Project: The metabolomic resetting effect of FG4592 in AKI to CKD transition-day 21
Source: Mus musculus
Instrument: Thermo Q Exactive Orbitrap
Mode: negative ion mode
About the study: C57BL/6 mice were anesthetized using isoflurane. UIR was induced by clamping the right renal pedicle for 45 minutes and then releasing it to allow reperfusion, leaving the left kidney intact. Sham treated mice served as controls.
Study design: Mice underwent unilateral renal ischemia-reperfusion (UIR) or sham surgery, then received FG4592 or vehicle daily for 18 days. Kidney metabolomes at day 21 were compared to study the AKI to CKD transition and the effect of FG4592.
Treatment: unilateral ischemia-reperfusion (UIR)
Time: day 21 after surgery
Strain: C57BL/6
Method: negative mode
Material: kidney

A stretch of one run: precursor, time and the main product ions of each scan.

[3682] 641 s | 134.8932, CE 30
[134.8933] 100
[107.0349] 1
[99.9243] 2
[92.0239] 12

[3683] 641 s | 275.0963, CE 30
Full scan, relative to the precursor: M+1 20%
[275.0962] 46
[116.9268] 11
[89.0229] 22
[80.9636] 100

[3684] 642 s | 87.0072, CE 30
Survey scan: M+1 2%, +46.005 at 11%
[87.0072] 100
[62.9425] 2
[60.0208] 2
[59.0119] 13

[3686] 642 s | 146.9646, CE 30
[120.0653] 9
[61.9869] 100
[59.0124] 12

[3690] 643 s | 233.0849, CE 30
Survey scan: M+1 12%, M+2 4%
[233.0850] 100
[96.9586] 69

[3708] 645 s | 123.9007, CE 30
[123.9007] 62
[122.0233] 6
[96.0440] 23
[95.0123] 11
[94.9791] 6
[94.0283] 100
[82.0282] 6
[80.0488] 6
[66.0333] 13

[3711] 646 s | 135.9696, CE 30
[135.9697] 100
[109.0028] 33
[108.0437] 6
[99.9243] 11
[93.0330] 71
[92.0493] 9
[92.0238] 62
[80.9638] 9
[65.9966] 6

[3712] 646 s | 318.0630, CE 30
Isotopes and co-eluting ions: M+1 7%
[234.0879] 6
[233.0851] 100
[116.9269] 6
[96.9584] 10
[61.9865] 6

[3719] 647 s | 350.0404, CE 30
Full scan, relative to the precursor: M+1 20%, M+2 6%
[191.0675] 8
[116.9269] 9
[61.9868] 100

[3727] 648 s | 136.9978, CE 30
[109.0029] 34
[99.9240] 6
[94.0280] 10
[93.0438] 14
[93.0330] 100
[65.9968] 6

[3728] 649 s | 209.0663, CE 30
[209.0663] 82
[191.0554] 38
[124.0390] 5
[96.9585] 100
[94.9791] 27
[76.9684] 28

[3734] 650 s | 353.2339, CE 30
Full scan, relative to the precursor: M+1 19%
[353.2342] 100
[335.2218] 6
[209.1178] 27
[191.1067] 9
[183.1015] 20
[167.1061] 9
[148.9488] 6
[147.1163] 5
[116.9275] 15
[90.0181] 4
[61.9865] 6

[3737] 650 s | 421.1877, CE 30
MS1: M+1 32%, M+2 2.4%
[279.1227] 16
[146.8076] 12
[113.4493] 13
[109.4726] 12
[61.9868] 100
[61.6638] 11
[59.9264] 11
[55.6823] 11

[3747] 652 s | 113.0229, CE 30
[113.0230] 5
[85.0278] 8
[85.0028] 7
[69.0329] 5
[68.9941] 100

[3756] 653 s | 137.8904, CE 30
[137.8904] 100
[123.0312] 4
[111.0185] 6
[111.0072] 4
[109.0030] 40
[99.9242] 7
[95.0234] 6
[94.0363] 10
[94.0283] 23
[93.0330] 86
[68.0125] 4
[65.9967] 9

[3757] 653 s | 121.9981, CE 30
[121.9984] 9
[95.0125] 20
[94.9791] 10
[94.0284] 100
[66.0333] 6
[65.9969] 9
[61.9868] 22

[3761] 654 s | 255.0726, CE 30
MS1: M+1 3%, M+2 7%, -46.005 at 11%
[209.0667] 100
[186.9391] 55
[181.0706] 74
[163.1342] 56
[94.9789] 90
[83.0151] 49

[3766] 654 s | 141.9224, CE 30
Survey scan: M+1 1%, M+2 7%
[141.9225] 12
[109.9325] 7
[100.9244] 8
[99.9243] 100

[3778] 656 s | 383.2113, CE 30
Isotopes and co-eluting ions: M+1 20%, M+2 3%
[383.2117] 100
[94.9792] 8
[61.9865] 1

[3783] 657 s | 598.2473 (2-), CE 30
[977.4372] 22
[960.4420] 8
[959.4363] 21
[941.4237] 7
[863.3435] 7
[862.3606] 8
[861.3569] 26
[833.3203] 9
[779.3611] 8
[755.2800] 11
[699.3113] 27
[589.2427] 7
[549.2073] 9
[540.7065] 27
[540.2068] 42
[479.2158] 7
[431.1646] 21
[430.1732] 7
[113.0230] 100
[101.0225] 22
[95.0122] 10
[85.0277] 25

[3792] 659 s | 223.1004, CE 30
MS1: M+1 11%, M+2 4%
[223.1006] 100
[138.9890] 1
[96.9587] 16
[59.0123] 6

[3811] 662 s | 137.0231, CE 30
[137.0231] 40
[109.0030] 41
[99.9246] 8
[94.0283] 12
[93.0331] 100
[65.9968] 5

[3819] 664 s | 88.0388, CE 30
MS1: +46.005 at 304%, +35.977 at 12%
[88.0388] 100
[71.0122] 6
[59.0123] 10

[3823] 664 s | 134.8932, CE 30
[134.8934] 100
[99.9240] 1
[92.0239] 10

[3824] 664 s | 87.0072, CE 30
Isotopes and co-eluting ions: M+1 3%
[87.0072] 100
[59.9835] 3
[59.0122] 11

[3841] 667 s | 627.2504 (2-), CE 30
[1197.4978] 22
[1196.4858] 69
[1195.4858] 100
[1195.2275] 6
[1009.4119] 5
[932.3548] 18
[931.3502] 38
[853.7378] 4
[834.3340] 18
[833.3253] 24
[779.6848] 5
[755.2887] 13
[649.2512] 4
[586.7037] 4
[468.7089] 4
[449.2437] 4
[263.1281] 27
[241.7391] 4
[141.0911] 15
[113.0231] 31
[101.0232] 4
[92.6722] 7

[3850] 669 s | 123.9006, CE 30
[123.9006] 67
[122.0232] 7
[96.0439] 22
[95.0121] 8
[94.9789] 7
[94.0283] 100
[82.0280] 6
[80.0489] 5
[66.0333] 13

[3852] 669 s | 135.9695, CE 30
[135.9696] 100
[109.0028] 30
[99.9243] 15
[93.0439] 8
[93.0330] 63
[92.0491] 9
[92.0239] 47
[80.9636] 10
[65.9968] 6

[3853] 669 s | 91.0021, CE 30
[55.0084] 100

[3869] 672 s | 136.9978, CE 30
[109.0029] 52
[108.0438] 5
[99.9239] 9
[94.0281] 10
[93.0440] 15
[93.0330] 100
[92.0488] 5
[80.9634] 5
[65.9970] 6
